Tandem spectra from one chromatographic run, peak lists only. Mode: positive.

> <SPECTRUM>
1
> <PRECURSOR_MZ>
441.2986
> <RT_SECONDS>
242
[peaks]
129.091/43.95%
137.138/29.30%
180.168/26.12%
188.146/21.66%
239.240/27.39%
255.996/23.57%
270.317/14.01%
296.145/39.50%
303.232/23.57%
323.698/20.39%
325.328/19.10%
356.126/32.50%
365.136/19.10%
380.290/31.84%
387.220/17.20%
397.179/17.83%
397.484/22.29%
401.176/30.57%
406.177/24.21%
417.472/24.84%
419.155/28.03%
419.192/26.12%
423.343/21.66%
424.174/31.20%
433.173/19.10%
439.232/24.21%
439.395/27.39%
441.296/100.00%
$$$$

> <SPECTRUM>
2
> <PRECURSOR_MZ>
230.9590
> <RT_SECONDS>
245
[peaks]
68.041/35.16%
80.884/32.03%
115.973/32.03%
120.959/38.28%
129.021/32.81%
134.943/39.84%
150.940/39.84%
152.945/100.00%
152.977/35.16%
154.083/36.72%
160.996/52.34%
161.026/43.75%
161.954/43.75%
164.017/42.97%
168.992/39.84%
170.080/35.16%
170.951/34.38%
170.989/42.19%
171.994/35.94%
174.993/32.03%
180.945/36.72%
186.935/40.62%
192.983/34.38%
195.002/34.38%
215.974/34.38%
217.983/39.84%
219.006/35.94%
222.908/32.81%
$$$$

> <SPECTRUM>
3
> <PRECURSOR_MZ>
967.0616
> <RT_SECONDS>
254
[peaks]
175.011/26.42%
217.077/19.10%
246.151/24.16%
508.751/21.35%
551.718/23.03%
574.751/24.16%
649.849/24.16%
656.578/19.67%
683.720/16.30%
692.682/18.54%
702.655/18.54%
704.454/19.10%
707.587/20.23%
719.474/20.79%
729.708/21.91%
731.627/20.23%
741.617/25.29%
761.041/16.30%
766.498/24.16%
791.556/23.03%
839.022/19.10%
864.135/17.98%
881.536/18.54%
895.869/18.54%
917.748/16.86%
922.009/100.00%
922.981/19.10%
936.810/25.29%
$$$$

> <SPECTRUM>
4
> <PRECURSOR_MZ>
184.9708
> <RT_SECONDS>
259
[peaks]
106.018/45.04%
109.101/52.25%
115.024/44.14%
120.954/50.44%
121.947/42.33%
125.887/54.93%
128.958/38.75%
133.981/51.37%
134.088/45.04%
134.974/54.05%
138.963/100.00%
141.040/50.44%
142.981/39.65%
145.988/38.75%
146.101/40.55%
150.982/37.84%
156.974/47.75%
160.021/43.24%
163.944/38.75%
164.956/40.55%
166.953/72.95%
167.960/42.33%
170.986/45.04%
175.045/46.85%
176.039/42.33%
183.091/38.75%
183.134/45.04%
184.973/53.17%
$$$$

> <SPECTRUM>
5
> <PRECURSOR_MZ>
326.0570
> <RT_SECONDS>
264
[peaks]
58.063/50.00%
116.003/49.07%
149.962/52.78%
162.939/50.93%
198.043/45.36%
200.860/51.86%
201.960/40.75%
208.960/45.36%
209.965/40.75%
210.957/48.14%
228.019/50.00%
244.876/41.67%
245.929/53.71%
247.006/44.43%
247.920/55.57%
259.931/53.71%
262.054/42.60%
266.937/68.51%
267.035/58.35%
269.925/100.00%
270.948/45.36%
277.938/43.53%
279.033/46.29%
289.994/43.53%
295.953/41.67%
299.899/43.53%
324.196/44.43%
326.054/75.00%
$$$$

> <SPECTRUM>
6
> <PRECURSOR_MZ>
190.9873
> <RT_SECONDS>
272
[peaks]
60.892/39.65%
98.991/41.43%
116.934/41.43%
116.973/42.33%
117.943/44.14%
122.954/72.07%
122.977/44.14%
128.004/44.14%
131.011/45.04%
131.964/47.75%
133.975/100.00%
134.940/45.04%
136.938/49.56%
138.918/54.93%
142.990/45.95%
148.987/44.14%
151.029/63.09%
151.084/51.37%
152.964/54.05%
154.980/56.74%
156.959/50.44%
165.034/43.24%
166.046/50.44%
168.091/45.04%
170.978/45.04%
173.937/46.85%
175.027/46.85%
177.008/40.55%
$$$$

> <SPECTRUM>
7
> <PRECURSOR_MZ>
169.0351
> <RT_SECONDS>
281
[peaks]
61.040/29.03%
91.997/34.20%
98.975/54.83%
100.993/31.62%
101.981/38.72%
103.026/41.94%
110.961/39.99%
110.978/35.47%
115.005/34.20%
116.930/47.09%
117.930/27.10%
125.040/43.24%
125.981/32.91%
127.041/32.25%
128.030/35.47%
134.943/100.00%
136.947/32.91%
137.982/29.03%
139.080/30.32%
140.950/31.62%
141.039/32.25%
143.996/41.94%
148.042/44.51%
148.999/25.81%
152.954/64.50%
157.044/32.91%
161.009/37.43%
167.098/36.13%
$$$$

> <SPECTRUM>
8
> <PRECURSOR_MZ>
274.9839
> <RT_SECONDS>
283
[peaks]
116.935/49.17%
146.989/41.80%
155.109/39.36%
162.929/41.80%
165.964/41.80%
167.999/53.27%
180.939/40.16%
182.033/48.36%
185.938/46.73%
200.071/48.36%
200.981/46.73%
203.921/50.00%
216.942/100.00%
221.991/53.27%
225.039/50.00%
227.027/41.80%
228.058/45.90%
232.009/46.73%
232.112/43.43%
234.952/59.03%
237.025/44.26%
238.066/47.53%
240.996/43.43%
252.284/51.66%
252.942/40.99%
257.955/40.99%
260.913/40.99%
266.943/44.26%
$$$$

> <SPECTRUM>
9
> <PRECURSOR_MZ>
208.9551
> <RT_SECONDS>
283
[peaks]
105.037/43.43%
120.955/38.53%
124.914/41.80%
124.974/40.99%
129.048/43.43%
132.084/45.09%
133.982/90.19%
142.988/43.43%
145.000/44.26%
149.099/40.99%
149.969/37.70%
151.027/53.27%
155.017/47.53%
156.034/37.70%
156.969/42.63%
161.011/43.43%
162.057/45.90%
163.968/100.00%
170.971/67.24%
172.975/59.81%
174.058/44.26%
175.959/43.43%
178.919/43.43%
180.990/47.53%
186.940/45.09%
186.965/45.09%
191.153/39.36%
196.970/50.83%
$$$$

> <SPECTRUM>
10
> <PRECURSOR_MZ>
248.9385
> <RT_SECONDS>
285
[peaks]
115.041/28.96%
138.965/26.90%
154.941/29.66%
154.985/46.90%
158.994/33.11%
161.012/33.79%
162.962/28.27%
170.997/32.42%
189.042/42.07%
190.028/35.18%
194.907/43.46%
199.004/34.47%
207.056/37.94%
208.969/33.79%
211.015/31.71%
211.249/33.11%
211.955/26.90%
212.923/100.00%
212.972/27.59%
213.001/29.66%
215.122/30.35%
216.937/46.90%
217.937/26.90%
223.048/28.27%
230.928/45.51%
231.011/34.47%
235.075/33.11%
244.957/33.79%
$$$$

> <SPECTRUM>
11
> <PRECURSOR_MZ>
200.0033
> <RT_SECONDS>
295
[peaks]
85.939/32.81%
96.999/38.16%
97.101/35.11%
108.017/38.16%
110.977/35.89%
114.994/37.40%
115.022/45.80%
119.016/41.21%
124.985/42.75%
132.031/50.39%
134.951/38.94%
140.991/34.35%
142.985/39.70%
146.998/100.00%
151.972/35.89%
154.048/42.75%
159.002/33.59%
160.993/43.51%
164.038/38.16%
167.978/38.94%
173.010/38.94%
173.997/34.35%
176.983/52.69%
178.985/39.70%
179.978/43.51%
181.159/34.35%
182.974/51.90%
196.981/38.94%
$$$$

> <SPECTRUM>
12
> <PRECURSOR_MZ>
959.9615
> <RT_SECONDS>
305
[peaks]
359.014/9.50%
359.040/17.20%
403.341/2.71%
480.996/9.50%
520.973/10.86%
527.894/12.67%
597.943/14.48%
614.954/20.36%
744.906/2.71%
745.797/23.54%
772.869/27.61%
778.951/19.91%
783.024/18.55%
796.957/9.95%
808.902/18.55%
829.877/15.83%
846.959/13.57%
948.720/6.79%
957.302/22.17%
957.992/11.31%
959.965/100.00%
$$$$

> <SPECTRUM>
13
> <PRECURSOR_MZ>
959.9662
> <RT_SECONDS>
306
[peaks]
135.011/29.86%
218.074/33.76%
266.080/18.84%
292.926/18.18%
359.025/18.84%
610.366/18.18%
632.863/12.99%
633.043/14.93%
638.473/13.64%
647.331/7.14%
695.425/23.38%
721.945/35.72%
746.774/15.59%
758.826/25.98%
759.801/24.67%
773.084/24.02%
776.932/20.13%
812.882/34.42%
817.344/23.38%
831.056/26.61%
837.777/16.88%
859.714/22.08%
872.759/27.27%
874.740/22.08%
914.960/6.49%
929.816/31.18%
957.986/26.61%
959.954/100.00%
$$$$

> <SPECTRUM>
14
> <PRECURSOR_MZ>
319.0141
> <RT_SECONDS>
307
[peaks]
127.052/29.22%
168.982/35.72%
173.004/36.35%
175.991/35.72%
186.924/36.35%
188.968/36.35%
192.944/30.52%
194.001/35.06%
196.995/33.11%
199.012/29.22%
201.971/33.11%
211.003/35.72%
214.058/31.81%
229.957/30.52%
231.012/34.42%
238.002/31.81%
239.012/41.55%
239.040/44.17%
241.002/74.66%
244.963/60.40%
244.994/33.11%
247.012/44.80%
248.029/30.52%
255.990/35.72%
259.009/100.00%
260.973/41.55%
261.006/33.76%
273.037/44.17%
$$$$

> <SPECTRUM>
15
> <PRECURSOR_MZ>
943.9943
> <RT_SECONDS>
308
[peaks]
217.062/12.84%
411.142/14.62%
457.135/6.87%
563.919/7.17%
599.368/14.03%
605.048/14.93%
608.786/9.25%
684.895/14.03%
703.947/11.34%
731.847/7.46%
736.928/8.36%
739.765/14.62%
747.878/12.84%
748.901/7.17%
750.953/11.94%
752.644/8.65%
765.870/11.34%
772.057/14.03%
782.802/8.36%
785.987/12.84%
803.516/16.71%
816.589/7.46%
845.525/11.34%
872.023/8.95%
903.765/9.85%
927.556/11.05%
935.646/7.76%
943.989/100.00%
$$$$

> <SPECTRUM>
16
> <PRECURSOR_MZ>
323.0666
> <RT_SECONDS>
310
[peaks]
98.973/34.64%
115.958/35.42%
144.959/35.42%
152.982/41.72%
154.167/51.95%
160.987/62.21%
172.025/49.61%
177.925/40.16%
190.984/40.94%
196.033/88.18%
196.957/40.16%
199.998/38.57%
205.987/58.25%
206.983/36.23%
207.003/44.87%
219.021/38.57%
223.990/44.09%
224.985/35.42%
233.032/57.47%
233.979/44.09%
234.993/100.00%
237.028/43.31%
248.001/40.16%
251.038/60.64%
259.021/35.42%
304.938/40.16%
306.983/51.17%
323.066/58.25%
$$$$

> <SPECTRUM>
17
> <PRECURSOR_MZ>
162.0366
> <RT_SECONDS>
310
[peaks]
48.994/37.72%
97.982/41.24%
98.979/45.61%
99.048/55.27%
101.003/41.24%
102.057/38.60%
105.027/53.52%
110.973/85.11%
111.016/57.91%
112.992/36.84%
114.011/47.36%
115.977/51.76%
116.983/35.96%
118.962/54.39%
119.020/36.84%
124.990/52.64%
126.024/100.00%
126.081/45.61%
127.025/38.60%
128.029/40.36%
128.986/35.08%
134.972/45.61%
135.028/50.88%
141.958/40.36%
144.033/43.85%
148.044/46.48%
155.020/37.72%
157.019/46.48%
$$$$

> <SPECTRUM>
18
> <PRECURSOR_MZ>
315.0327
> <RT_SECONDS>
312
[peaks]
100.991/57.57%
105.985/40.92%
135.008/40.16%
138.962/35.60%
142.981/40.16%
144.983/41.67%
150.006/34.84%
150.951/37.11%
170.976/59.08%
177.000/43.95%
190.966/35.60%
206.004/53.81%
208.949/36.35%
215.006/64.40%
216.995/37.89%
217.062/36.35%
218.985/37.11%
230.986/48.49%
236.071/41.67%
237.012/38.65%
242.883/36.35%
242.994/61.38%
243.020/35.60%
244.037/100.00%
245.047/39.40%
257.015/36.35%
271.041/56.84%
294.979/39.40%
$$$$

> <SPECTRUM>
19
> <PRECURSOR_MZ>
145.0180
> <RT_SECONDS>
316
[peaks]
94.996/22.22%
97.028/37.96%
100.989/26.86%
102.029/37.96%
105.040/51.86%
110.932/39.82%
110.977/32.40%
111.029/50.93%
113.007/100.00%
113.024/34.25%
114.006/49.07%
116.963/44.43%
117.007/55.57%
122.011/38.89%
128.027/33.33%
128.991/42.60%
129.032/36.11%
130.039/36.11%
131.015/60.21%
134.976/48.14%
136.929/29.64%
139.019/47.22%
139.117/16.66%
$$$$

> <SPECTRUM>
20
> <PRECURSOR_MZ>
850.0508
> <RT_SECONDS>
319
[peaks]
219.094/23.93%
305.206/41.87%
359.032/20.51%
423.110/29.91%
476.962/31.62%
498.989/20.51%
510.995/17.09%
532.913/23.93%
562.347/60.69%
583.959/20.51%
589.232/23.07%
596.742/31.62%
629.272/30.76%
650.939/33.33%
654.195/14.53%
669.372/35.89%
700.894/43.58%
707.888/39.31%
711.846/18.80%
728.666/23.93%
776.833/28.20%
807.980/100.00%
808.017/90.58%
808.122/21.36%
808.761/25.63%
809.011/25.63%
809.807/10.25%
850.048/54.69%
$$$$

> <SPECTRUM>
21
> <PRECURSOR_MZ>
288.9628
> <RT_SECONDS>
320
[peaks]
100.989/38.79%
115.002/44.82%
119.033/45.68%
151.018/40.53%
156.935/46.56%
157.980/54.30%
161.089/40.53%
163.064/51.71%
168.980/41.38%
169.032/43.97%
184.985/40.53%
191.046/43.97%
193.959/46.56%
197.007/43.12%
198.930/74.12%
199.066/38.79%
209.062/47.41%
211.992/44.82%
216.938/54.30%
225.012/48.27%
234.952/100.00%
236.948/43.97%
252.935/39.65%
260.961/92.24%
263.040/49.15%
270.953/40.53%
272.922/75.88%
277.021/42.24%
$$$$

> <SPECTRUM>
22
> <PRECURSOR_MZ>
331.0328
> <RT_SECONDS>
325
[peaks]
115.866/34.13%
115.951/26.95%
116.923/31.13%
130.053/26.95%
140.984/27.54%
150.964/32.93%
152.012/34.13%
168.975/52.10%
169.042/35.33%
171.010/28.74%
177.996/30.54%
186.983/32.32%
192.982/52.69%
198.038/43.12%
205.986/68.85%
206.013/27.54%
211.000/32.93%
222.033/31.74%
235.048/28.15%
241.002/82.62%
242.988/27.54%
247.992/34.13%
259.010/100.00%
259.044/34.74%
259.233/26.95%
261.019/26.95%
276.955/28.15%
277.064/33.54%
$$$$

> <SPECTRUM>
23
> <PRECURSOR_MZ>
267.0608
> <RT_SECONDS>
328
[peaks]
109.103/22.97%
128.985/33.79%
129.992/20.28%
138.965/33.33%
142.976/43.24%
154.978/21.17%
165.005/47.75%
169.986/22.07%
170.999/20.28%
173.012/20.28%
174.993/100.00%
176.070/22.07%
177.040/23.43%
184.982/23.43%
185.036/23.88%
187.024/22.97%
191.023/19.82%
193.003/35.13%
195.107/20.28%
205.045/26.59%
207.024/21.17%
210.988/23.43%
211.010/31.98%
216.963/22.52%
219.018/29.74%
220.034/29.27%
237.019/22.97%
241.005/28.37%
$$$$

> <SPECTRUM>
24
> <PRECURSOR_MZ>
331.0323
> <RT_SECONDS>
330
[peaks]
113.021/22.38%
120.961/36.99%
150.975/20.09%
151.011/21.01%
151.970/19.18%
161.951/20.09%
164.984/37.89%
168.981/22.38%
169.989/20.54%
176.004/21.46%
178.934/21.01%
182.973/21.92%
187.035/19.63%
192.986/20.09%
201.077/21.01%
204.987/24.21%
205.981/22.38%
213.007/26.49%
230.999/26.93%
238.991/31.05%
240.996/28.76%
241.028/23.74%
259.012/100.00%
268.001/26.49%
272.975/20.09%
275.943/20.09%
298.909/21.92%
304.026/22.38%
$$$$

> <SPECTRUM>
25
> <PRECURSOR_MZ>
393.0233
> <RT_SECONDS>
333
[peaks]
143.002/53.22%
153.038/49.54%
157.007/45.87%
168.004/46.78%
169.034/100.00%
182.961/100.00%
194.952/39.45%
196.990/44.95%
200.978/54.15%
218.987/45.87%
232.967/45.87%
256.009/48.63%
256.971/48.63%
259.024/41.28%
268.923/41.28%
282.993/48.63%
291.016/65.14%
295.994/42.21%
298.999/60.55%
303.039/48.63%
304.956/69.73%
309.098/48.63%
309.959/65.14%
320.319/49.54%
321.028/54.15%
326.983/56.88%
375.030/47.71%
393.028/78.91%
$$$$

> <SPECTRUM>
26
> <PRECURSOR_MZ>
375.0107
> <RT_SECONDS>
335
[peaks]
83.008/37.50%
147.909/43.38%
147.969/35.30%
169.035/100.00%
177.039/41.92%
186.975/41.92%
206.984/58.84%
207.039/39.70%
209.011/40.43%
230.971/39.70%
234.999/41.19%
243.008/72.80%
243.972/44.85%
261.007/52.20%
262.020/62.50%
279.944/41.19%
283.026/37.50%
283.050/38.23%
290.974/54.39%
298.002/42.65%
301.046/51.46%
302.990/42.65%
306.994/61.04%
314.939/37.50%
325.794/38.96%
347.878/42.65%
354.892/55.13%
354.901/70.61%
$$$$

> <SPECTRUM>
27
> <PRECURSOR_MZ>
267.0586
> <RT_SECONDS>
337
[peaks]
98.975/30.42%
100.991/28.66%
128.987/40.36%
153.039/26.32%
160.930/32.15%
166.995/27.49%
169.040/30.42%
170.043/32.74%
171.968/26.90%
173.018/26.32%
174.992/100.00%
178.033/29.83%
192.996/45.02%
193.157/28.08%
194.949/42.11%
194.998/28.08%
195.014/32.15%
199.981/27.49%
204.964/26.32%
207.027/33.91%
209.032/35.67%
214.949/32.15%
221.032/29.83%
223.001/29.83%
238.084/31.57%
243.984/27.49%
248.743/26.32%
250.950/33.33%
$$$$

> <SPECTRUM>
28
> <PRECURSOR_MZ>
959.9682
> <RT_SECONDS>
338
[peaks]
141.040/13.31%
283.084/13.31%
355.916/8.87%
397.992/13.99%
436.977/15.36%
459.003/12.62%
505.571/18.09%
513.948/11.60%
525.708/18.09%
531.895/10.24%
532.042/15.01%
535.542/11.94%
543.046/11.94%
562.994/16.38%
570.402/22.86%
627.916/12.29%
629.906/19.80%
683.881/14.33%
697.515/17.75%
700.938/10.58%
756.889/11.26%
765.452/11.94%
778.901/12.62%
814.403/11.26%
822.247/14.33%
838.952/14.67%
958.006/19.80%
959.974/100.00%
$$$$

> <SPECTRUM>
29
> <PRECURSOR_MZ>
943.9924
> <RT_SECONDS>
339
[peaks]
113.017/15.47%
169.029/15.47%
299.054/15.47%
324.916/14.81%
400.858/15.14%
403.014/14.81%
455.921/11.84%
510.964/17.10%
518.965/11.84%
527.425/15.14%
581.406/13.82%
584.820/18.75%
589.962/15.14%
600.987/15.78%
636.988/13.49%
656.232/13.49%
733.393/17.10%
742.305/12.50%
761.519/14.15%
771.075/14.81%
779.596/14.81%
789.957/14.15%
811.943/14.48%
820.208/12.50%
855.739/14.48%
880.881/12.50%
906.884/12.50%
943.986/100.00%
$$$$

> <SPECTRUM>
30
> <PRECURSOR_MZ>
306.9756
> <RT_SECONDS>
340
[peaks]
130.055/42.85%
132.862/42.85%
140.936/38.09%
146.995/42.07%
155.965/43.65%
163.016/40.48%
169.039/48.41%
173.013/39.67%
177.024/66.65%
195.002/44.43%
197.006/46.83%
198.933/100.00%
209.036/40.48%
214.970/38.09%
216.943/38.09%
219.012/77.00%
221.989/45.24%
226.033/49.19%
227.021/38.89%
234.951/80.96%
237.036/43.65%
256.035/42.85%
259.956/42.85%
260.964/82.52%
261.913/47.61%
264.995/42.07%
270.981/43.65%
288.964/46.83%
$$$$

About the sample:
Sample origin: Mus musculus
Instrument: maXis
Material: serum
Data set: Autism MIA mouse model 20140808
